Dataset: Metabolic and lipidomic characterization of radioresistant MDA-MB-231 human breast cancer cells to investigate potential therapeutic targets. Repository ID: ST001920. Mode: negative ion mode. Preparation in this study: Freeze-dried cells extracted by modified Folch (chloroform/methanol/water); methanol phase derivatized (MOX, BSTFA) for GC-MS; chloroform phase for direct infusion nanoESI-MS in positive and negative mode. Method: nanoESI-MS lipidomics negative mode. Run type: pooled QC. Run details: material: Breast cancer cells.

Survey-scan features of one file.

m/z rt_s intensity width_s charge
831.4 118 5.6e3 1 1
632.1 118 5.4e3 3 -
1039.7 118 5.4e3 2 1
1063.7 118 5.3e3 4 -
1065.0 118 5.2e3 5 -
618.0 118 5.1e3 2 -
606.2 118 5.1e3 3 -
581.0 118 5.0e3 1 -
1086.5 118 4.7e3 4 -
580.7 118 4.3e3 5 -
1085.9 118 4.2e3 5 -
836.1 118 4.1e3 3 -
624.2 118 4.1e3 6 -
1109.7 118 4.0e3 4 -
829.6 118 3.8e3 2 -
597.0 118 3.3e3 2 -
1057.7 118 3.2e3 2 -
1112.3 118 3.1e3 2 -
507.1 118 2.9e3 6 -
641.2 118 2.8e3 6 -
1051.6 118 2.7e3 1 -
658.2 118 2.7e3 5 -
609.9 118 7.2e3 4 -
512.2 118 3.5e3 4 -
1089.2 118 3.5e3 6 -
634.1 118 3.4e3 7 -
641.9 118 2.8e3 4 -
1108.9 118 2.8e3 2 -
540.2 118 4.3e3 8 -
813.7 118 3.3e3 3 -
1066.6 118 5.8e3 6 -
593.6 118 4.8e3 2 -
617.3 118 4.3e3 2 -
811.0 118 4.2e3 5 -
649.2 118 3.4e3 3 -
1109.9 118 3.2e3 2 -
635.7 118 3.0e3 2 -
555.0 118 2.8e3 2 -
818.5 118 6.0e3 5 1
600.1 118 5.1e3 3 -
790.5 118 5.0e3 3 -
579.2 118 4.4e3 6 -
816.4 118 3.3e3 3 -
634.3 118 3.3e3 4 -
766.3 118 3.2e3 2 -
1091.4 118 2.9e3 2 1
1096.2 118 2.8e3 2 -
718.7 118 4.6e3 1 -
1088.9 118 4.0e3 4 -
640.2 118 3.9e3 2 -
776.6 118 3.4e3 2 -
806.3 118 6.3e3 2 -
613.1 118 6.0e3 5 -
810.4 118 5.5e3 7 -
597.3 118 5.3e3 1 -
833.6 118 5.2e3 6 -
633.1 118 4.8e3 4 -
640.1 118 4.2e3 5 -
591.2 118 4.1e3 4 -
598.1 118 3.9e3 6 -
1037.7 118 3.8e3 1 1
1061.8 118 3.5e3 3 -
1061.4 118 3.4e3 2 -
655.1 118 3.3e3 2 -
508.2 118 3.3e3 8 -
569.2 118 3.1e3 2 -
644.1 118 2.8e3 2 -
1082.9 118 2.7e3 6 -
762.6 118 3.6e3 2 -
1070.5 118 2.9e3 4 -
1052.5 118 2.8e3 1 1
831.9 119 4.7e3 3 -
863.8 119 4.3e3 3 -
634.6 119 3.7e3 5 -
613.7 119 3.7e3 2 -
577.2 119 3.6e3 1 -
599.9 119 3.5e3 3 -
1114.0 119 3.0e3 3 -
601.2 119 2.7e3 4 -
582.3 119 7.2e3 2 -
832.2 119 6.4e3 2 -
758.5 119 6.4e3 1 -
1067.3 119 5.8e3 5 -
1038.6 119 5.5e3 5 1
806.2 119 5.4e3 5 -
559.8 119 5.4e3 11 -
834.7 119 5.1e3 3 -
1038.2 119 5.1e3 2 1
589.2 119 4.5e3 5 -
832.7 119 4.5e3 2 -
831.3 119 4.3e3 1 -
633.4 119 4.2e3 3 -
835.2 119 4.1e3 1 -
557.7 119 3.9e3 3 -
1041.2 119 3.8e3 3 1
1089.5 119 3.4e3 2 -
605.1 119 3.2e3 5 -
654.6 119 3.1e3 4 -
549.4 119 3.0e3 4 -
782.2 119 2.8e3 2 -
610.5 119 7.3e3 5 -
784.4 119 6.2e3 2 -
596.3 119 5.6e3 3 -
1067.6 119 5.3e3 5 -
1041.7 119 4.7e3 5 1
635.0 119 4.1e3 2 -
636.1 119 3.8e3 2 -
1040.9 119 3.8e3 3 -
615.4 119 3.5e3 1 -
606.2 119 3.5e3 1 -
830.6 119 3.0e3 6 -
830.3 119 2.9e3 6 -
781.5 119 2.8e3 2 -
607.9 119 5.7e3 1 -
510.8 119 4.7e3 2 -
511.4 119 3.5e3 2 1
629.7 119 3.1e3 1 -
818.5 119 3.0e3 1 -
533.1 119 2.8e3 1 -
784.9 120 6.1e3 1 -
